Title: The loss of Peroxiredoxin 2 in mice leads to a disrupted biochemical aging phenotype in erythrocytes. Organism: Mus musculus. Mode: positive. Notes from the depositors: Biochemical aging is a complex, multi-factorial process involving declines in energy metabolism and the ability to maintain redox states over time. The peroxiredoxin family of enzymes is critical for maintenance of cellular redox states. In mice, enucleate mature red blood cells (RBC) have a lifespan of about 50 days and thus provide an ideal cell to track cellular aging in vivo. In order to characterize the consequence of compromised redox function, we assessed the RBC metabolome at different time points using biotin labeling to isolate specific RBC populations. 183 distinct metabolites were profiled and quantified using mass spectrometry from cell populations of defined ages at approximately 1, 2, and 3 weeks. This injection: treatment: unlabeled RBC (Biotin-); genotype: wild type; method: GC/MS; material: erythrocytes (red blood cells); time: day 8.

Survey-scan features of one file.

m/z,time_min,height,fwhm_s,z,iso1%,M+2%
66.3,3.02,1.3e6,1,-,-,-
166.8,3.02,5.3e5,2,-,-,-
71.0,3.04,2.9e6,1,-,-,-
221.1,3.04,6.9e7,1,1,21,11
205.1,3.04,5.6e6,1,1,23,22
219.3,3.04,2.4e6,1,-,-,-
95.0,3.04,1.1e6,1,-,-,-
218.3,3.04,1.0e6,2,-,-,-
187.4,3.06,1.1e6,2,-,-,-
191.2,3.07,9.0e5,3,-,-,-
186.9,3.10,5.8e5,3,-,-,-
144.2,3.10,1.2e6,1,-,-,-
130.1,3.11,2.8e6,1,-,-,-
129.5,3.11,9.4e5,2,-,-,-
151.1,3.13,8.1e5,1,-,-,-
244.1,3.14,3.1e5,1,1,16,9
72.0,3.14,2.4e6,1,-,-,-
58.1,3.15,1.7e6,1,-,-,-
147.1,3.17,7.1e6,1,1,16,9
153.0,3.17,3.9e6,1,1,17,-
181.1,3.17,7.4e5,1,1,16,-
131.0,3.17,5.8e5,1,-,-,-
152.0,3.17,3.7e5,1,-,-,-
93.1,3.17,3.2e5,1,-,-,-
155.0,3.18,1.4e6,1,1,14,7
66.1,3.18,9.8e5,1,1,11,-
146.2,3.18,4.6e5,1,-,-,-
52.1,3.18,3.8e5,1,-,-,-
145.5,3.18,3.6e5,2,-,-,-
56.1,3.18,4.1e5,2,-,-,-
89.2,3.18,7.5e5,1,1,10,8
116.1,3.20,6.7e5,1,-,-,-
97.1,3.25,3.0e5,1,1,14,-
151.1,3.28,3.4e5,1,1,17,-
56.1,3.29,9.3e5,1,-,-,-
69.1,3.29,5.3e5,2,-,-,-
144.2,3.29,4.9e5,1,-,-,-
89.1,3.30,1.1e6,1,1,12,7
59.1,3.30,4.3e5,2,-,-,-
204.2,3.30,4.1e5,1,-,-,-
100.1,3.30,4.0e5,1,-,-,-
143.1,3.34,4.7e5,1,-,-,-
147.1,3.37,8.7e6,1,1,16,6
203.2,3.37,9.0e5,1,1,20,10
66.0,3.37,8.2e5,1,1,11,-
146.1,3.37,6.1e5,2,-,-,-
114.1,3.37,5.1e5,1,-,-,-
131.1,3.37,4.4e5,1,-,-,-
145.2,3.37,3.1e5,1,-,-,-
145.8,3.37,4.4e5,1,-,-,-
170.1,3.38,4.5e5,1,1,9,3
120.1,3.38,4.1e5,2,1,13,11
58.1,3.39,1.0e7,1,-,-,-
101.1,3.39,8.0e6,1,-,-,-
86.1,3.39,3.7e6,1,1,7,-
72.1,3.39,2.7e6,2,-,-,-
56.1,3.39,9.2e5,2,-,-,-
159.1,3.40,6.9e6,1,1,13,5
158.2,3.40,1.7e6,2,-,-,-
143.1,3.40,1.2e6,1,-,-,-
115.3,3.40,5.8e5,2,-,-,-
61.1,3.40,5.7e5,1,1,11,13
57.1,3.40,3.9e5,2,-,-,-
73.0,3.41,2.4e7,1,1,12,26
70.1,3.41,1.9e7,1,1,6,-
144.1,3.41,1.1e7,1,1,12,4
116.1,3.41,5.2e6,1,1,9,3
102.1,3.41,4.0e6,1,-,-,-
69.1,3.41,2.7e6,1,-,-,-
59.1,3.41,1.8e6,1,-,-,-
68.1,3.41,1.2e6,1,-,-,-
100.1,3.41,1.0e6,2,-,-,-
103.1,3.41,6.3e5,1,-,-,-
142.4,3.41,6.0e5,1,-,-,-
55.1,3.41,5.5e5,1,-,-,-
131.1,3.41,4.3e5,1,-,-,-
64.6,3.41,4.3e5,1,-,-,-
54.1,3.41,3.7e5,2,-,-,-
60.1,3.41,3.4e5,1,-,-,-
130.1,3.44,3.7e6,1,1,14,3
158.1,3.44,5.2e5,1,-,-,-
59.1,3.44,4.8e5,2,-,-,-
85.6,3.49,7.0e5,2,-,-,-
174.2,3.49,1.9e7,1,1,18,8
73.0,3.49,1.4e7,1,1,9,-
172.9,3.49,1.5e6,2,-,-,-
99.0,3.49,9.7e5,1,-,-,-
189.2,3.49,8.0e5,1,-,-,-
131.1,3.49,7.2e5,1,-,-,-
58.2,3.49,6.9e5,1,-,-,-
116.1,3.49,5.7e5,1,-,-,-
171.8,3.49,4.8e5,1,-,-,-
79.5,3.49,3.8e5,1,-,-,-
100.0,3.50,1.6e7,1,1,10,5
59.1,3.50,5.0e6,1,1,7,4
86.1,3.50,3.0e6,1,1,11,6
130.1,3.50,1.7e6,1,-,-,-
173.3,3.50,1.4e6,1,-,-,-
117.1,3.50,7.5e5,1,1,15,-
172.3,3.50,4.9e5,1,-,-,-
114.1,3.50,4.5e5,2,-,-,-
56.1,3.51,1.4e7,1,-,-,-
71.1,3.51,5.5e6,1,-,-,-
113.1,3.51,4.0e6,1,-,-,-
70.1,3.51,2.2e6,1,-,-,-
54.1,3.51,7.1e5,1,-,-,-
112.2,3.51,6.7e5,1,-,-,-
68.1,3.51,3.9e5,1,-,-,-
85.1,3.51,3.6e5,2,-,-,-
163.1,3.53,1.4e6,1,1,20,14
151.1,3.53,3.0e5,1,1,15,9
171.1,3.54,4.5e6,1,1,20,-
170.2,3.54,3.6e5,2,-,-,-
78.0,3.55,3.0e5,1,-,-,-
64.1,3.55,3.0e5,1,-,-,-
102.1,3.55,4.2e6,1,1,10,4
142.9,3.55,3.8e6,1,-,-,-
72.0,3.55,3.7e6,1,-,-,-
142.2,3.55,2.2e6,1,-,-,-
128.1,3.55,7.1e5,1,-,-,-
69.1,3.55,7.0e5,2,-,-,-
173.2,3.55,6.6e5,2,1,19,6
115.2,3.55,3.8e5,1,-,-,-
140.2,3.55,3.3e5,1,-,-,-
73.0,3.56,7.8e7,1,1,7,3
144.1,3.56,6.6e7,1,1,12,4
158.1,3.56,2.0e7,1,1,14,4
59.1,3.56,9.9e6,1,1,8,4
70.0,3.56,4.4e6,1,-,-,-
100.1,3.56,3.9e6,1,-,-,-
58.1,3.56,2.1e6,1,-,-,-
57.1,3.56,2.0e6,1,-,-,-
56.1,3.56,1.9e6,1,-,-,-
86.1,3.56,1.9e6,1,-,-,-
98.1,3.56,1.9e6,1,-,-,-
71.2,3.56,1.4e6,1,-,-,-
114.1,3.56,1.4e6,1,-,-,-
55.1,3.56,1.4e6,1,-,-,-
157.0,3.56,1.4e6,1,-,-,-
84.1,3.56,1.1e6,1,-,-,-
141.2,3.56,9.4e5,1,-,-,-
101.2,3.56,8.7e5,2,-,-,-
64.6,3.56,8.7e5,1,-,-,-
116.1,3.56,5.9e5,1,-,-,-
87.1,3.56,5.3e5,1,-,-,-
130.1,3.56,5.0e5,2,-,-,-
99.2,3.56,5.0e5,1,-,-,-
85.1,3.56,4.0e5,1,-,-,-
54.1,3.56,3.7e5,1,-,-,-
68.1,3.56,3.4e5,1,-,-,-
155.6,3.56,3.1e5,2,-,-,-
72.3,3.63,4.2e5,3,-,-,-
87.1,3.65,3.1e6,1,1,5,2
58.1,3.65,2.6e6,1,-,-,-
75.0,3.65,8.1e5,4,-,-,-
74.1,3.65,6.6e5,3,-,-,-
71.2,3.65,5.4e5,1,-,-,-
55.1,3.65,3.5e5,2,-,-,-
72.0,3.66,4.3e6,1,-,-,-
73.0,3.67,5.8e6,2,-,-,-
130.1,3.67,4.0e6,1,1,14,4
158.2,3.67,9.2e5,1,1,11,6
59.1,3.67,6.6e5,2,1,10,5
129.4,3.67,3.1e5,2,-,-,-
116.1,3.67,4.0e5,1,-,-,-
281.1,3.70,1.8e6,1,1,25,18
86.2,3.70,4.9e6,1,1,6,-
58.1,3.70,7.2e5,1,-,-,-
85.5,3.70,4.7e5,1,-,-,-
85.2,3.70,3.3e5,2,-,-,-
221.1,3.72,2.2e6,1,1,20,12
263.2,3.72,3.5e5,1,1,23,-
99.9,3.87,3.2e5,2,-,-,-
115.1,3.88,2.1e6,2,1,9,-
100.1,3.88,6.5e5,2,1,10,-
58.1,3.89,1.6e7,2,1,5,-
86.1,3.89,6.0e6,1,1,7,1
72.1,3.89,4.4e6,2,-,-,-
56.1,3.89,2.7e6,1,-,-,-
126.0,3.89,2.4e6,1,1,8,1
183.2,3.89,1.6e6,2,1,11,-
169.1,3.89,9.2e5,1,1,16,-
198.2,3.89,8.8e5,1,1,12,-
70.1,3.89,6.8e5,2,-,-,-
69.0,3.89,2.8e6,1,-,-,-
57.2,3.89,1.4e6,2,-,-,-
85.1,3.89,1.2e6,1,-,-,-
78.1,3.89,8.3e5,1,1,8,-
71.1,3.89,5.4e5,2,-,-,-
84.2,3.89,4.3e5,2,-,-,-
157.1,3.95,3.2e5,2,-,-,-
75.0,3.96,1.1e6,2,-,-,-
129.1,3.96,4.6e5,1,1,16,20
72.1,4.03,2.9e6,1,-,-,-
86.1,4.03,8.0e5,1,-,-,-
58.1,4.03,7.2e5,1,-,-,-
126.1,4.03,7.0e5,1,1,6,-
56.1,4.03,5.4e5,1,-,-,-
71.1,4.03,3.9e5,1,-,-,-
72.1,4.08,1.4e6,2,-,-,-
